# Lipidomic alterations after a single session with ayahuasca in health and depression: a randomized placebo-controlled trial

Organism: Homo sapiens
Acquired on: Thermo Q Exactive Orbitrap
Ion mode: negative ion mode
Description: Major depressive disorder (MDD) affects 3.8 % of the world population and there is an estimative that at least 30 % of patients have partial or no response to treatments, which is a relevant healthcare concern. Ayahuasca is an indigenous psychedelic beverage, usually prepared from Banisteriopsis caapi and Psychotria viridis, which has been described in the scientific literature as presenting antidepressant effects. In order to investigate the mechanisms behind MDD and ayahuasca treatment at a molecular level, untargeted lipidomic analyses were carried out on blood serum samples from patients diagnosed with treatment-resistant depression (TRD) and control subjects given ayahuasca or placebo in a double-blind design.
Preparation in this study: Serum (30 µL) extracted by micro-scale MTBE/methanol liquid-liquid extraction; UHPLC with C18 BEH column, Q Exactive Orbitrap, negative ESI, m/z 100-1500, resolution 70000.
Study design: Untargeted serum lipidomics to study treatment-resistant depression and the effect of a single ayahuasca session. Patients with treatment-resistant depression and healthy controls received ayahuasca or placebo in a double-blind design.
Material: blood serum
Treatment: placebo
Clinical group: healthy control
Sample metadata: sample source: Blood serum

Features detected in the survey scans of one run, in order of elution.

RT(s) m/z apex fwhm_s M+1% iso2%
205 264.946 2.0e5 38 - -
205 347.878 1.3e5 22 - -
205 184.010 1.0e5 16 - -
205 271.926 9.9e4 36 - -
205 443.015 8.2e4 6 - -
205 418.955 7.5e4 21 - -
206 217.012 3.9e5 43 - -
206 365.032 2.5e5 16 - -
206 201.016 1.8e5 14 - -
206 434.932 1.5e5 48 - -
206 428.915 1.4e5 28 - -
206 203.983 1.3e5 29 - -
206 395.983 1.2e5 17 - -
206 194.928 1.0e5 36 - -
206 492.962 7.8e4 12 - -
207 476.278 2.7e5 7 - -
207 216.919 2.0e5 41 - -
207 217.017 1.9e5 43 - -
207 289.909 1.6e5 68 - -
207 442.020 1.1e5 20 - -
207 218.999 4.6e5 55 - -
207 256.946 4.0e5 25 - -
207 538.999 2.3e5 35 - -
207 295.920 2.3e5 153 - -
207 256.919 1.7e5 89 - -
207 188.005 8.7e4 9 - -
207 335.896 8.3e4 13 - -
207 339.290 7.7e4 71 - -
207 155.005 7.6e4 6 - -
208 373.898 3.0e5 88 - -
208 157.036 1.6e5 18 - -
208 201.035 1.4e5 17 - -
208 178.978 1.1e5 12 - -
208 412.937 8.6e4 18 - -
208 178.951 8.4e4 8 - -
209 216.989 2.0e5 28 - -
209 274.962 9.8e4 65 - -
209 142.012 9.5e4 62 - -
210 523.021 1.3e5 21 - -
211 217.086 1.6e5 10 - -
211 402.000 8.9e4 15 - -
212 467.313 2.0e5 5 - -
212 140.986 1.1e5 108 - -
212 142.910 8.2e4 21 - -
212 216.986 8.1e4 25 - -
212 188.972 7.8e4 29 - -
213 141.012 2.4e5 19 - -
213 279.918 2.0e5 6 - -
213 364.928 1.2e5 74 - -
213 444.864 1.1e5 42 - -
213 452.294 8.0e4 37 - -
213 214.833 8.0e4 11 - -
213 172.950 7.4e4 9 - -
213 330.947 1.7e5 34 - -
213 406.936 8.5e4 72 - -
214 470.286 9.4e4 6 - -
215 547.863 1.0e5 90 - -
215 494.828 8.4e4 5 - -
216 385.971 1.8e5 140 - -
216 125.900 1.2e5 9 - -
216 424.856 1.2e5 60 - -
216 123.056 7.8e4 10 - -
216 201.077 1.1e5 43 - -
216 274.880 9.3e4 29 - -
217 190.895 1.4e5 136 - -
217 375.166 7.6e4 18 - -
218 188.898 2.5e5 88 - -
218 125.900 1.5e5 8 - -
219 363.203 9.0e4 7 - -
219 367.886 8.3e4 69 - -
219 327.254 7.8e4 15 - -
219 225.113 7.3e4 12 - -
220 141.012 2.4e5 21 - -
220 336.894 1.5e5 71 - -
221 303.182 1.2e5 7 - -
221 165.041 7.4e4 17 - -
221 366.886 3.3e5 120 - -
221 140.972 1.2e5 30 - -
221 169.017 8.2e4 13 - -
221 371.171 8.1e4 7 - -
221 259.119 7.8e4 13 - -
221 212.929 7.5e4 27 - -
223 451.875 1.2e5 77 - -
226 125.900 1.1e5 5 - -
227 470.885 8.3e4 68 - -
228 444.864 8.6e4 40 - -
229 131.061 1.0e5 112 - -
229 494.828 8.6e4 56 - -
230 146.972 1.1e5 29 - -
230 217.091 9.9e4 14 - -
231 334.897 3.0e5 150 - -
231 141.012 2.5e5 20 - -
231 348.876 2.1e5 143 - -
231 316.925 1.0e5 46 - -
232 125.900 1.3e5 11 - -
232 140.973 1.2e5 13 - -
232 186.114 1.1e5 39 - -
232 279.918 1.0e5 17 - -
233 435.861 9.2e4 29 - -
233 334.993 9.0e4 12 - -
235 593.479 8.5e4 55 - -
235 393.904 2.1e5 138 - -
235 141.063 1.1e5 14 - -
237 358.952 1.1e5 10 - -
237 332.884 1.0e5 39 - -
238 146.972 1.2e5 15 - -
238 141.012 2.6e5 23 - -
238 237.951 1.3e5 8 - -
238 301.166 1.0e5 90 - -
238 187.134 1.0e5 68 - -
238 376.891 8.8e4 47 - -
238 172.106 8.3e4 37 - -
239 493.338 9.6e4 5 - -
239 327.181 9.2e4 67 - -
239 299.150 8.9e4 29 - -
239 352.949 8.5e4 50 - -
239 188.972 8.0e4 39 - -
240 365.889 1.6e5 51 - -
240 414.225 1.3e5 9 - -
240 393.268 1.2e5 9 - -
240 136.863 1.1e5 62 - -
240 323.221 8.4e4 6 - -
240 426.853 7.4e4 9 - -
241 419.239 1.4e5 9 - -
241 540.321 1.3e5 10 - -
241 290.906 1.0e5 69 - -
241 423.260 9.4e4 7 - -
241 188.011 8.0e4 15 - -
241 429.198 1.3e5 5 - -
241 397.245 1.1e5 8 - -
241 572.805 1.1e5 85 - -
242 495.225 1.4e5 8 - -
242 157.036 8.7e4 21 - -
243 125.900 1.5e5 13 - -
243 661.526 1.3e5 8 - -
243 470.885 7.3e4 22 - -
244 255.340 8.6e4 9 - -
244 230.935 8.1e4 22 - -
244 315.254 7.5e4 11 - -
246 216.916 1.2e5 15 - -
246 211.931 1.1e5 23 - -
246 214.833 7.6e4 23 - -
247 209.934 2.2e5 232 - -
248 257.103 8.3e4 23 - -
248 215.165 8.2e4 17 - -
249 141.012 2.4e5 23 - -
249 125.900 1.2e5 15 - -
249 293.946 1.1e5 46 - -
249 357.192 8.1e4 60 - -
250 141.092 8.5e4 56 - -
252 146.973 9.4e4 7 - -
252 286.951 8.1e4 15 - -
252 517.004 7.6e4 26 - -
252 146.972 1.2e5 10 - -
252 225.796 8.9e4 65 - -
252 343.176 8.2e4 10 - -
253 154.950 9.6e4 4 - -
253 171.066 7.3e4 12 - -
255 279.918 9.2e4 7 - -
255 534.821 7.7e4 29 - -
256 216.989 1.1e5 18 - -
256 472.917 8.1e4 27 - -
257 431.229 7.9e4 15 - -
258 259.155 8.6e4 21 - -
259 307.993 2.9e5 134 - -
259 125.900 1.7e5 15 - -
259 130.992 1.6e5 64 - -
259 129.019 8.8e4 99 - -
259 301.078 8.0e4 39 - -
260 250.982 4.2e5 84 - -
260 328.959 3.0e5 202 - -
260 355.011 1.6e5 18 - -
260 380.033 4.2e5 13 24 15
260 418.913 9.6e4 53 - -
260 452.072 7.9e4 12 - -
261 278.001 3.2e5 206 - -
261 540.321 1.5e5 12 43 -
261 358.952 1.0e5 16 - -
261 471.282 9.9e4 22 - -
261 567.225 9.6e4 13 - -
261 520.282 7.5e4 5 - -
262 223.798 1.6e5 45 - -
262 146.972 1.0e5 9 - -
263 188.035 1.3e5 31 - -
263 141.063 1.1e5 6 - -
263 490.250 8.5e4 12 - -
263 294.943 7.5e4 5 - -
264 452.278 2.6e5 7 25 -
264 221.800 1.3e5 21 - -
264 314.873 7.3e4 21 - -
265 331.264 2.1e5 6 - -
265 224.023 9.4e4 59 - -
265 219.999 8.2e4 10 - -
266 216.989 9.7e4 6 - -
266 112.002 8.9e4 66 - -
266 455.214 1.3e5 4 - -
266 415.234 9.1e4 17 - -
266 389.077 8.0e4 21 - -
267 439.238 4.6e5 6 25 -
267 141.061 1.4e5 33 - -
